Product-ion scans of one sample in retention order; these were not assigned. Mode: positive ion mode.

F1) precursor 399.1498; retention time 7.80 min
91.0560:2, 123.1123:3, 124.9898:2, 149.0574:10, 154.0956:2, 159.1165:2, 168.0968:1, 190.1658:1, 198.1914:1, 205.1968:2, 210.9771:1, 225.1498:1, 230.0589:2, 244.9793:1, 247.2022:3, 253.1453:3, 255.0743:1, 264.8838:2, 265.2172:4, 266.2277:2, 275.2381:2, 282.9015:1, 287.1953:1, 289.1417:1, 293.1830:1, 302.1827:1, 312.2288:2, 313.8521:1, 316.1268:2, 317.2177:2, 319.2240:12, 320.2309:2, 354.7936:1, 373.6542:1, 397.2310:1, 399.1497:100

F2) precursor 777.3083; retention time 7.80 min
136.9396:2, 149.0574:4, 172.1776:3, 193.1608:3, 226.9513:7, 244.9699:3, 319.2208:4, 320.2262:2, 322.2390:2, 352.3275:2, 371.2690:3, 377.3798:2, 399.1517:100, 400.1561:27, 401.1482:98, 402.0504:2, 402.1519:22, 403.1570:5, 404.1442:2, 404.4003:2, 412.8730:2, 424.8849:2, 437.2104:2, 505.8587:2, 507.1308:2, 534.4384:3, 587.2260:3, 665.4266:2

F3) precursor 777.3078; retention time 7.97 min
149.0566:2, 319.2231:4, 399.1516:84, 400.1538:16, 401.1494:100, 402.1522:17, 403.1564:2

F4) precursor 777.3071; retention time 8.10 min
149.0574:2, 319.2235:4, 399.1520:100, 400.1545:24, 401.1500:96, 402.1523:20, 403.1530:3

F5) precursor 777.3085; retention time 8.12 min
319.2245:3, 399.1528:100, 400.1541:19, 401.1508:100, 402.1532:15

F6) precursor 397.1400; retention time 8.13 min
139.1471:35, 145.1022:36, 147.1164:50, 149.0564:61, 149.0949:36, 152.1477:44, 153.0943:39, 162.1334:43, 171.1794:40, 181.1177:49, 201.0710:35, 205.2025:34, 209.0679:35, 215.1810:50, 226.9514:35, 235.2440:35, 261.1271:36, 265.2169:100, 266.2196:64, 271.1626:47, 284.1953:48, 286.3096:40, 297.2641:72, 315.1336:41, 319.2223:61, 320.2381:39, 326.2818:41, 330.2519:35, 335.1927:39, 347.1415:60, 348.1360:65, 349.1745:35, 357.1733:63, 377.1714:44, 394.2000:37, 395.3658:98

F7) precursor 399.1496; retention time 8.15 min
65.0327:5, 139.0883:6, 150.0608:4, 158.9660:5, 171.1841:6, 183.9814:4, 191.1827:4, 215.0524:4, 226.9542:4, 262.9246:8, 262.9472:6, 265.2174:5, 265.9513:6, 271.0904:4, 275.2350:5, 285.2228:5, 287.1915:6, 291.1658:4, 316.3004:5, 319.2241:17, 329.1712:4, 343.2235:4, 354.7001:6, 355.1913:5, 356.1972:5, 357.2008:4, 357.2610:5, 357.6749:4, 358.2134:5, 359.1331:5, 379.1761:4, 384.1762:5, 392.7155:6, 396.3718:5, 397.2761:5, 399.1502:100

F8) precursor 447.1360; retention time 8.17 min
149.0577:8, 163.1077:2, 193.1551:3, 193.9221:2, 203.7920:3, 242.9244:3, 243.9616:3, 253.9660:3, 265.2131:4, 287.1956:5, 307.8936:3, 319.2197:19, 320.2269:10, 321.2428:4, 327.9407:3, 338.3295:2, 340.2138:3, 356.9109:2, 362.9219:3, 374.2699:2, 384.8315:3, 405.2331:3, 420.7922:3, 423.1184:3, 424.0974:2, 425.1555:3, 432.0859:3, 442.2601:2, 444.1875:4, 444.2504:3, 444.2977:3, 445.1907:10, 445.2896:8, 447.1372:100

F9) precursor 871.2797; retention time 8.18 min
149.0676:8, 193.1579:7, 226.9575:9, 265.9666:7, 270.9820:7, 288.9183:7, 291.1825:7, 292.9648:8, 319.2244:12, 362.9257:8, 398.8891:7, 441.2938:7, 445.3185:6, 446.2031:7, 447.1373:100, 448.1418:15, 448.1504:18, 449.3195:8, 450.7550:6, 451.3383:7, 498.3885:6, 559.2662:6, 586.9412:7, 593.7934:7, 611.3562:7, 641.0670:6, 799.5643:7, 799.7838:7, 868.5514:6, 868.6028:5

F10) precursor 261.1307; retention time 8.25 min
120.1013:4, 133.9886:5, 157.0173:5, 159.1116:5, 160.0871:7, 181.0829:4, 187.0555:4, 223.1357:6, 227.1222:5, 233.0998:5, 241.1567:6, 241.2680:5, 258.2949:4, 259.0828:17, 259.2801:24, 261.1310:100

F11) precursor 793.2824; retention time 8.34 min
184.0704:6, 226.9488:4, 246.8299:5, 267.1917:6, 294.0764:5, 310.3641:5, 327.9516:5, 347.9034:5, 357.1479:5, 368.8722:6, 379.7612:5, 391.0762:5, 401.1569:9, 405.2051:5, 409.2454:6, 413.2650:6, 414.2572:4, 415.1231:89, 415.2826:5, 416.1267:18, 416.9674:5, 417.1216:100, 418.1269:48, 419.1237:12, 419.1934:7, 420.1334:6, 430.9201:5, 448.9105:6, 508.8262:6, 510.9474:6, 526.8325:5, 544.7662:6, 703.8595:5, 750.8405:6, 790.5575:5

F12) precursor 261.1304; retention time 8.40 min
139.0907:4, 148.9888:6, 149.1334:5, 179.9624:5, 206.1229:6, 219.1078:5, 259.0823:9, 259.1204:10, 259.2799:9, 261.1303:100

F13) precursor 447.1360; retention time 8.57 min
128.9570:3, 149.0576:19, 167.0303:3, 168.0633:3, 205.2010:3, 226.9543:5, 235.1279:3, 237.2200:3, 242.9266:3, 259.9416:3, 261.0402:4, 261.2106:3, 264.9261:3, 265.2119:3, 275.7603:4, 276.2430:3, 293.1661:3, 295.0946:4, 308.9425:3, 311.7017:3, 319.2260:30, 320.2274:10, 325.9978:4, 343.3010:4, 354.2168:3, 366.1522:3, 371.1811:3, 406.1034:3, 406.1756:4, 407.1870:3, 411.2815:3, 421.3644:3, 424.2290:3, 426.6757:3, 445.2459:3, 447.1373:100

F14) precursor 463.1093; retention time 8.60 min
111.1195:55, 125.1323:54, 140.0689:61, 173.0275:66, 177.1223:56, 217.8605:68, 226.9063:62, 271.2412:58, 278.8889:61, 307.1540:61, 329.2832:61, 352.9107:49, 389.2171:52, 434.3191:55, 440.1453:56, 440.9974:65, 442.2689:55, 456.9500:65, 457.0223:54, 460.3021:70, 460.7699:77, 461.1408:59, 461.2186:56, 461.3599:45, 463.1151:100

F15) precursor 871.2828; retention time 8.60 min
53.0612:3, 149.0583:5, 153.0893:7, 171.1723:7, 191.1084:5, 193.1526:4, 226.9485:8, 229.1995:3, 232.8932:4, 265.2128:4, 268.9712:5, 275.2335:4, 288.1985:4, 290.2157:4, 294.9410:3, 297.2456:4, 306.2165:3, 319.2209:20, 320.2260:3, 321.2503:4, 427.2020:3, 442.2940:3, 443.2656:6, 447.1375:100, 448.1368:27, 449.1300:3, 450.9457:3, 463.9024:4, 476.1910:3, 536.8478:3, 606.7889:4, 654.0683:5, 667.8782:3, 702.7887:4, 742.0597:4, 746.4087:4

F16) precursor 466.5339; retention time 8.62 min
182.1288:3, 194.9296:3, 224.9498:4, 231.1197:4, 264.9259:3, 265.9635:7, 314.8366:2, 327.8580:3, 327.9355:4, 330.9102:3, 350.8795:3, 353.8758:4, 354.1941:3, 357.1443:2, 358.1454:4, 373.2081:3, 381.1549:3, 405.2813:3, 411.8627:3, 417.0164:2, 420.2537:3, 449.7881:3, 463.1182:3, 463.1865:3, 463.2737:13, 463.7710:3, 464.2787:3, 464.7684:3, 466.5353:100

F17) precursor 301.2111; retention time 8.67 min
93.0667:4, 98.1039:6, 103.0798:5, 105.0777:5, 110.1023:5, 136.1209:4, 158.1588:4, 164.1565:4, 165.9694:6, 173.1555:4, 222.2249:5, 239.2357:3, 240.2426:14, 257.2472:22, 258.2503:45, 259.2583:9, 261.2585:4, 275.2544:4, 276.2616:4, 284.1411:4, 299.1181:4, 299.1666:6, 299.2778:4, 301.2112:100

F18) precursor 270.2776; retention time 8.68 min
127.1102:7, 152.0787:7, 177.1353:8, 211.1128:6, 227.0829:6, 251.2046:8, 252.2087:7, 255.0518:6, 257.2241:9, 270.2789:100

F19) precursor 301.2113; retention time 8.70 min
65.0776:2, 93.0648:2, 103.0738:2, 107.0846:2, 109.0999:1, 123.1184:2, 125.0966:2, 125.1349:2, 131.1038:2, 135.1197:2, 139.1047:2, 152.0567:2, 160.1474:2, 164.1516:2, 166.1645:2, 184.8922:2, 195.1741:2, 206.1856:2, 210.1944:2, 221.2251:2, 234.2192:2, 239.2357:6, 240.2395:8, 241.2430:3, 257.2480:23, 258.2502:40, 258.9925:2, 259.2510:5, 260.2495:2, 276.2532:4, 277.2161:2, 278.2576:2, 282.2758:2, 296.1860:2, 299.2196:2, 301.2115:100

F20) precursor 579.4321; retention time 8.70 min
133.0847:3, 149.0968:2, 239.2349:4, 277.1996:2, 301.2114:100, 302.2137:12, 303.2143:7, 415.8507:2, 558.5418:2, 577.2747:2, 579.4318:80

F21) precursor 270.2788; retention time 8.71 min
109.0958:6, 116.9529:5, 126.1271:5, 135.0850:5, 167.1022:5, 179.7835:5, 205.2037:7, 214.1689:6, 250.2562:6, 251.0849:5, 253.1897:5, 270.2787:100

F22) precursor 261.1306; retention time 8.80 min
103.0375:4, 116.9638:4, 122.0591:4, 129.9851:4, 133.9932:5, 159.9990:5, 187.0527:5, 258.2809:5, 259.0833:4, 259.1165:13, 259.1528:4, 259.2827:8, 261.1315:100

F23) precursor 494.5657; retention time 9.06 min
158.9655:6, 188.0992:4, 203.1305:3, 209.2634:3, 226.1362:4, 226.9491:13, 233.1816:5, 239.1209:4, 242.2912:7, 270.3137:4, 288.9214:6, 313.0169:3, 318.7827:4, 356.9191:3, 362.9128:4, 377.8747:4, 380.2112:4, 384.1330:3, 388.8320:4, 393.0702:3, 399.2776:4, 410.1598:4, 423.3455:4, 424.8964:3, 428.4242:4, 430.9159:4, 449.9061:3, 455.1366:6, 456.1213:6, 457.1270:5, 474.8017:3, 477.8901:4, 491.3667:4, 492.2685:5, 492.7928:4, 494.5656:100

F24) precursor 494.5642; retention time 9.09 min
158.9632:3, 172.1121:3, 173.1503:3, 221.1893:3, 226.9520:10, 232.1311:5, 242.2795:4, 246.8610:4, 270.3144:3, 271.3260:3, 281.1265:3, 288.9232:10, 289.9194:3, 291.8109:3, 331.8627:3, 339.1132:4, 354.8683:3, 355.8475:3, 356.9044:6, 358.9478:3, 362.9141:3, 381.2967:6, 382.3017:3, 440.6624:4, 447.7766:4, 448.0841:3, 460.3335:4, 463.7816:3, 468.1766:3, 471.8052:3, 474.2769:4, 476.3943:4, 492.2903:3, 492.5468:8, 492.7969:3, 494.5658:100

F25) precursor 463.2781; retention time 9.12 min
113.1277:88, 186.0712:78, 188.1020:88, 249.0235:78, 259.9107:57, 286.8416:76, 352.8356:78, 362.9218:74, 373.2195:100, 393.2180:90, 394.2113:76, 396.6611:84, 430.2675:96, 430.9242:76, 461.1691:86

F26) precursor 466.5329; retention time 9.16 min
148.8902:2, 186.0928:3, 194.1188:3, 227.8692:2, 242.2873:5, 243.9365:2, 253.0564:3, 254.2863:3, 262.9167:3, 265.9599:4, 281.1931:3, 302.9994:3, 310.8373:3, 321.8814:3, 327.9405:3, 330.9170:3, 351.6662:3, 374.7086:3, 393.2040:3, 406.3312:2, 417.8941:3, 424.1544:2, 441.7409:3, 451.2576:2, 458.1923:2, 463.2855:6, 463.4920:2, 463.7729:8, 464.3000:3, 466.5326:100

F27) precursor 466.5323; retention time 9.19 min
220.9317:2, 225.1942:2, 226.9477:4, 227.1967:2, 239.1637:2, 242.2892:3, 271.1193:2, 307.2266:2, 329.9436:2, 330.9023:2, 332.9401:2, 352.8314:2, 353.1530:2, 365.1390:2, 399.7305:2, 401.1483:2, 404.1435:2, 409.1562:2, 424.1993:2, 425.0441:2, 428.1641:2, 430.9153:2, 455.8774:2, 463.2874:3, 463.7744:5, 463.8284:2, 464.2400:2, 464.2775:2, 464.3429:2, 464.7762:2, 466.5341:100

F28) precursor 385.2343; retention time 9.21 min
130.0620:10, 145.1114:11, 153.0176:7, 161.1310:9, 196.0813:8, 217.1585:6, 238.9114:7, 243.0451:10, 252.8715:8, 273.1483:7, 286.2449:7, 287.1278:7, 289.0533:10, 293.9156:8, 296.1924:8, 300.0172:5, 308.8439:6, 315.2260:29, 316.2997:7, 324.3318:6, 327.1552:10, 368.3456:7, 382.4285:6, 383.2125:16, 383.2761:31, 383.3259:7, 385.2344:100

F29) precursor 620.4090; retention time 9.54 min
254.1436:9, 283.3265:11, 309.1870:9, 310.8726:10, 326.0836:10, 350.8084:9, 351.1627:10, 363.1644:9, 380.7934:8, 404.9245:8, 418.9284:9, 483.4226:9, 549.0993:8, 557.8361:8, 571.3085:10, 573.8278:8, 609.4125:9, 617.4154:8, 617.9352:13, 618.3588:8, 618.4307:11, 618.5666:9, 618.6458:12, 620.4100:100

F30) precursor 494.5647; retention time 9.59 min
156.9897:2, 214.2476:2, 220.9304:2, 226.9512:5, 227.0342:3, 244.9107:3, 270.3207:8, 272.9053:3, 276.9312:3, 288.9230:7, 310.8302:2, 311.2940:2, 359.2121:3, 362.9350:5, 371.1577:3, 380.8519:2, 391.0054:2, 402.3737:3, 413.2572:2, 430.9202:2, 432.2556:3, 451.4315:3, 453.7635:5, 462.7582:3, 463.2721:2, 465.7900:3, 471.7907:3, 476.2731:2, 491.2213:2, 491.2963:3, 492.3075:4, 492.5446:9, 494.5652:100

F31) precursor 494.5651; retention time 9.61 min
123.1189:3, 158.9583:3, 203.1391:2, 226.9543:12, 240.2734:2, 242.2803:2, 244.1202:4, 270.3061:2, 279.2411:4, 287.1147:3, 288.9213:13, 294.9440:2, 307.7924:2, 310.2730:2, 321.8568:2, 352.8731:2, 360.1293:3, 362.9258:3, 362.9580:2, 378.8194:4, 396.7326:2, 409.3300:3, 424.8397:2, 424.8954:3, 425.1392:2, 430.9037:3, 437.2292:2, 452.1380:3, 455.9632:2, 463.7777:3, 475.3354:2, 491.1772:2, 492.2918:3, 492.5432:6, 492.8062:3, 494.5651:100

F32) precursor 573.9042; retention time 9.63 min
210.1136:56, 226.9481:39, 276.1535:100, 290.8227:40, 294.9406:47, 307.2201:43, 322.7107:48, 362.9304:41, 387.8203:71, 428.3584:53, 430.9243:39, 439.1601:39, 494.5838:48, 504.9280:39, 507.5207:38, 510.9745:45, 565.4007:54, 570.3743:45, 571.2899:44, 571.3417:99, 571.4174:48, 571.6990:48, 571.8466:60, 572.3444:34, 573.9061:100

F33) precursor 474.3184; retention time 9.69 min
90.9761:3, 97.1011:3, 115.9369:3, 147.0574:2, 160.0993:3, 184.8838:3, 185.7887:3, 200.9466:3, 201.0310:3, 210.1219:3, 219.1398:3, 226.9508:2, 229.1417:3, 265.9566:3, 268.9553:2, 272.9411:2, 276.1696:3, 309.2112:3, 336.9330:3, 342.2574:3, 342.2979:2, 345.3684:4, 392.3180:3, 414.3003:6, 422.9132:3, 430.4363:3, 434.3471:3, 442.7703:3, 459.2969:3, 459.9746:3, 461.4484:4, 471.1004:5, 471.3028:3, 472.1031:5, 472.2271:3, 474.3186:100

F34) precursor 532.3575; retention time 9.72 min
132.9836:9, 175.1359:9, 188.0965:11, 210.1280:9, 226.9547:14, 232.1222:9, 242.9214:8, 247.0488:8, 263.1245:8, 313.8379:8, 329.2449:17, 336.7646:11, 395.2236:8, 408.7986:19, 465.2213:17, 466.2136:7, 471.7796:9, 477.1725:9, 493.2656:7, 495.3763:8, 507.3099:9, 517.4642:9, 521.8582:10, 526.2890:9, 529.2920:9, 529.3267:17, 529.7968:8, 529.8792:9, 530.3192:8, 530.3741:21, 530.4331:9, 530.8077:11, 532.3608:100

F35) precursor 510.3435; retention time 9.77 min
183.0349:5, 210.1105:4, 219.1164:4, 226.9475:7, 269.8757:4, 306.8963:7, 308.8896:5, 372.2318:4, 373.2001:4, 373.7116:4, 374.2235:5, 380.2848:5, 381.2867:5, 417.2477:5, 439.1472:4, 453.7946:4, 464.3192:5, 469.3056:5, 471.8142:4, 473.4668:4, 473.8176:4, 476.7855:4, 485.3718:5, 486.9999:4, 499.3481:5, 499.8690:4, 507.3094:20, 507.8881:4, 508.2408:4, 508.3028:7, 508.3310:8, 508.3695:4, 508.5788:83, 508.7676:4, 510.3437:100

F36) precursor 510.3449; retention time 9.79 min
149.1333:5, 158.9809:4, 166.1117:5, 175.1306:5, 192.9561:5, 200.1378:5, 232.1253:6, 258.2787:4, 265.9562:5, 276.1501:5, 321.1751:5, 325.1070:5, 327.2060:5, 330.8413:5, 353.1461:5, 371.1577:5, 373.2234:5, 373.7427:6, 378.8736:5, 407.3995:5, 421.7686:5, 442.8717:6, 453.3533:5, 453.7560:5, 472.7442:5, 499.3667:11, 499.8632:6, 500.3545:5, 507.1999:6, 507.3026:18, 507.7986:9, 507.8731:9, 508.3397:11, 508.5810:100, 508.7533:5, 510.3459:95

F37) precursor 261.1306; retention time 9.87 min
124.9565:2, 128.9524:3, 136.1141:3, 156.9698:3, 158.9659:3, 174.1129:3, 187.0594:2, 208.1364:3, 216.8834:2, 227.8666:3, 240.2673:4, 243.8934:3, 244.1172:3, 257.0931:3, 258.2766:9, 259.0716:3, 259.0959:4, 259.1184:7, 259.1592:3, 259.2817:3, 261.1306:100

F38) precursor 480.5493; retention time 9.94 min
97.1071:3, 242.2860:3, 265.1624:3, 280.8866:3, 281.1435:2, 308.7290:4, 353.1125:3, 392.2462:2, 410.9060:3, 413.2331:3, 430.0077:2, 434.3686:2, 439.0893:2, 439.2520:2, 441.3051:3, 441.3484:2, 444.2926:2, 445.2916:3, 445.8062:3, 477.1597:2, 477.2336:3, 477.7990:3, 478.3242:2, 478.4344:3, 480.5485:100

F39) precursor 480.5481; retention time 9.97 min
129.0903:2, 129.9805:2, 135.1175:3, 158.9610:2, 193.1858:2, 226.9497:2, 228.2664:2, 242.2849:2, 256.2964:4, 271.0674:2, 298.9155:2, 306.0528:2, 306.9378:2, 321.0398:2, 333.2314:2, 333.8094:3, 352.9070:2, 353.2921:3, 377.2408:2, 396.0553:2, 405.1653:2, 409.2296:2, 410.8214:2, 413.2534:2, 414.9666:2, 437.3758:2, 445.8084:2, 446.2666:2, 461.2826:3, 477.2784:2, 478.2126:2, 478.2844:2, 478.3301:3, 478.7938:3, 480.5503:100

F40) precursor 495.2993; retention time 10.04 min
156.9797:1, 158.9613:1, 181.1228:1, 201.1328:1, 203.1305:1, 207.1039:1, 226.9521:6, 230.0376:1, 288.9256:1, 294.9378:1, 328.7377:1, 360.3822:1, 362.9229:2, 395.2433:1, 413.2662:1, 414.2894:1, 428.2470:1, 430.9206:1, 453.1879:1, 453.7847:1, 458.1287:1, 463.2708:1, 463.3004:1, 470.8333:1, 475.3242:1, 479.2049:1, 484.3728:1, 485.4728:1, 492.5482:1, 493.2163:1, 493.2728:1, 493.4689:1, 493.5311:1, 495.3008:100

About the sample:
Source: Cyanobacteria
Acquired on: maXis
Preparation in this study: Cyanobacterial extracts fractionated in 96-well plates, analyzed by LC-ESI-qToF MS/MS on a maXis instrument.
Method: LC-ESI-qToF MS/MS, maXis
Title: Cyanobacteria
Accession: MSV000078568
